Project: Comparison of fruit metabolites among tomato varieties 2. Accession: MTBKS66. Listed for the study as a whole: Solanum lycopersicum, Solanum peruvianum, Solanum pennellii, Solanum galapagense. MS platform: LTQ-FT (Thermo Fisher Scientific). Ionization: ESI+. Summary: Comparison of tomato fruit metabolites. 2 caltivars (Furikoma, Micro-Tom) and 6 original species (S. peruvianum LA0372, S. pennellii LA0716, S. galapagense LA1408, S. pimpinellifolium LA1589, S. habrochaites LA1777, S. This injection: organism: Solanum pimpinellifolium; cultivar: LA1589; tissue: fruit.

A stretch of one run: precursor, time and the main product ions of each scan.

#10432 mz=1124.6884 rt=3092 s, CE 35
|Peak m/z|Relative intensity|
|:---|:---|
|995.6521|75|
|1038.6621|50|
|1065.7250|199|
|1066.6132|999|
|1096.6121|45|
|1105.8051|42|
|1106.5964|259|

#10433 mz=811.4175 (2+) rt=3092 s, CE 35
|Peak m/z|Relative intensity|
|:---|:---|
|666.4109|202|
|680.2183|416|
|680.8942|184|
|723.0310|158|
|736.7835|999|
|737.4958|279|
|788.3412|119|
|793.7315|131|
|1066.5061|82|
|1165.5450|152|

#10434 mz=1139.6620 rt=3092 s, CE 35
|Peak m/z|Relative intensity|
|:---|:---|
|1081.5703|999|
|1121.5927|362|

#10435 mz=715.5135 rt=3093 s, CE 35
|Peak m/z|Relative intensity|
|:---|:---|
|573.6209|174|
|574.4132|999|

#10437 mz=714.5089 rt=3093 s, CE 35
|Peak m/z|Relative intensity|
|:---|:---|
|573.3782|999|

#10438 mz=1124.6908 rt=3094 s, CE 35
|Peak m/z|Relative intensity|
|:---|:---|
|995.6323|64|
|1065.7500|192|
|1066.6129|999|
|1067.6309|41|
|1106.6572|272|

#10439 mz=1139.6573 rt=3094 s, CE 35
|Peak m/z|Relative intensity|
|:---|:---|
|1081.5223|999|
|1121.5610|388|

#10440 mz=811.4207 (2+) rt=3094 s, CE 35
|Peak m/z|Relative intensity|
|:---|:---|
|666.5433|103|
|680.3503|649|
|722.8373|124|
|728.0455|105|
|736.4500|221|
|737.0598|999|
|788.4903|257|
|793.7018|100|
|1165.4907|181|
|1222.4637|84|

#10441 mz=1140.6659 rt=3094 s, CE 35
|Peak m/z|Relative intensity|
|:---|:---|
|1011.5237|42|
|1081.5367|440|
|1082.5793|999|
|1121.5769|166|
|1122.5535|376|

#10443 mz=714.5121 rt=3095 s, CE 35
|Peak m/z|Relative intensity|
|:---|:---|
|573.3926|999|

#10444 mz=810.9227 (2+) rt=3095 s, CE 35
|Peak m/z|Relative intensity|
|:---|:---|
|666.0103|134|
|680.0584|537|
|722.6010|166|
|736.5826|999|
|737.4099|104|
|787.8460|92|
|788.6159|96|
|1065.4661|81|
|1164.5532|214|
|1165.5873|120|

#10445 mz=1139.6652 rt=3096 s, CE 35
|Peak m/z|Relative intensity|
|:---|:---|
|1010.6592|46|
|1081.5751|999|
|1121.5823|385|

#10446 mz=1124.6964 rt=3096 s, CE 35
|Peak m/z|Relative intensity|
|:---|:---|
|995.6071|78|
|1038.6193|45|
|1065.6927|224|
|1066.6071|999|
|1067.6302|44|
|1105.9192|42|
|1106.6360|249|

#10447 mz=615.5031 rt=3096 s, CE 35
|Peak m/z|Relative intensity|
|:---|:---|
|337.2549|104|
|489.3873|81|
|503.4868|80|
|505.4092|124|
|517.3251|77|
|523.4579|297|
|531.3996|101|
|541.4927|183|
|559.3732|95|
|597.4438|999|

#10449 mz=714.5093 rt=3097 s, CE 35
|Peak m/z|Relative intensity|
|:---|:---|
|573.4630|999|

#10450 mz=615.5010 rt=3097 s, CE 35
|Peak m/z|Relative intensity|
|:---|:---|
|337.3360|94|
|339.3028|78|
|489.3927|78|
|491.4092|88|
|505.4827|151|
|517.4597|100|
|523.4479|310|
|531.4034|109|
|541.4111|162|
|597.4269|999|

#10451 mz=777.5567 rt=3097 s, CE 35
|Peak m/z|Relative intensity|
|:---|:---|
|440.9837|99|
|489.3976|250|
|503.7225|88|
|532.5067|82|
|553.7324|464|
|615.5498|999|
|643.2023|81|
|741.6576|188|
|755.4416|84|
|759.4047|273|

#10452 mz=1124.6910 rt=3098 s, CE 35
|Peak m/z|Relative intensity|
|:---|:---|
|994.5852|43|
|995.6028|73|
|1065.6010|519|
|1066.6111|999|
|1105.6287|103|
|1106.6244|239|

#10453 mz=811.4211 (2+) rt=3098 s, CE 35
|Peak m/z|Relative intensity|
|:---|:---|
|666.3017|105|
|680.2883|406|
|681.0325|98|
|722.9793|101|
|736.9443|999|
|788.5098|176|
|793.9860|83|
|1066.4805|62|
|1164.6514|75|
|1165.5133|125|

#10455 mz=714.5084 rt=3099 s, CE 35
|Peak m/z|Relative intensity|
|:---|:---|
|573.4820|999|

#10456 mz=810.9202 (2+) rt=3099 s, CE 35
|Peak m/z|Relative intensity|
|:---|:---|
|666.1118|115|
|679.8666|355|
|680.4972|238|
|722.5480|161|
|736.5392|999|
|737.3626|157|
|788.0692|175|
|793.2037|87|
|1164.5110|191|
|1165.5542|123|

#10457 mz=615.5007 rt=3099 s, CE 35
|Peak m/z|Relative intensity|
|:---|:---|
|335.3478|73|
|337.3065|100|
|505.4570|130|
|517.4518|104|
|523.4929|323|
|531.5031|132|
|541.4363|235|
|545.4169|86|
|559.4746|74|
|597.4744|999|

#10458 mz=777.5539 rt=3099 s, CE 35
|Peak m/z|Relative intensity|
|:---|:---|
|441.7889|75|
|490.1535|97|
|529.6213|60|
|553.6107|999|
|614.5927|165|
|615.5547|770|
|627.5052|54|
|636.6052|135|
|741.3943|201|
|759.3383|255|

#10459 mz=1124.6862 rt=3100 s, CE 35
|Peak m/z|Relative intensity|
|:---|:---|
|995.5454|73|
|1065.5894|294|
|1066.6216|999|
|1096.5906|41|
|1105.8025|100|
|1106.5951|217|

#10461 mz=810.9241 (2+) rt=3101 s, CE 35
|Peak m/z|Relative intensity|
|:---|:---|
|679.7932|250|
|680.4683|228|
|722.5276|140|
|736.5627|999|
|737.4626|80|
|787.8504|128|
|788.5980|98|
|793.5654|78|
|1164.4557|179|
|1165.4746|117|

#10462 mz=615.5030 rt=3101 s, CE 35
|Peak m/z|Relative intensity|
|:---|:---|
|335.2591|75|
|337.3141|119|
|489.4375|83|
|503.5245|73|
|505.4734|147|
|517.4665|82|
|523.5019|330|
|541.4321|220|
|559.4719|86|
|597.4911|999|

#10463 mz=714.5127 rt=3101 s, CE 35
|Peak m/z|Relative intensity|
|:---|:---|
|573.3768|999|

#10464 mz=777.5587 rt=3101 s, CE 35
|Peak m/z|Relative intensity|
|:---|:---|
|404.3943|137|
|468.3478|102|
|541.6243|122|
|553.4440|507|
|591.2144|133|
|615.4399|999|
|645.3410|170|
|699.4976|144|
|758.6071|108|
|759.5788|246|

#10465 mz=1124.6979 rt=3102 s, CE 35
|Peak m/z|Relative intensity|
|:---|:---|
|995.5664|67|
|1065.5698|310|
|1066.5859|999|
|1067.5559|43|
|1105.8033|98|
|1106.6016|199|

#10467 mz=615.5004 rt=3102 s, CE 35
|Peak m/z|Relative intensity|
|:---|:---|
|335.3030|97|
|337.2252|100|
|489.4081|86|
|491.4695|92|
|503.3754|98|
|505.5668|167|
|523.3981|294|
|531.4293|80|
|541.4332|233|
|597.4828|999|
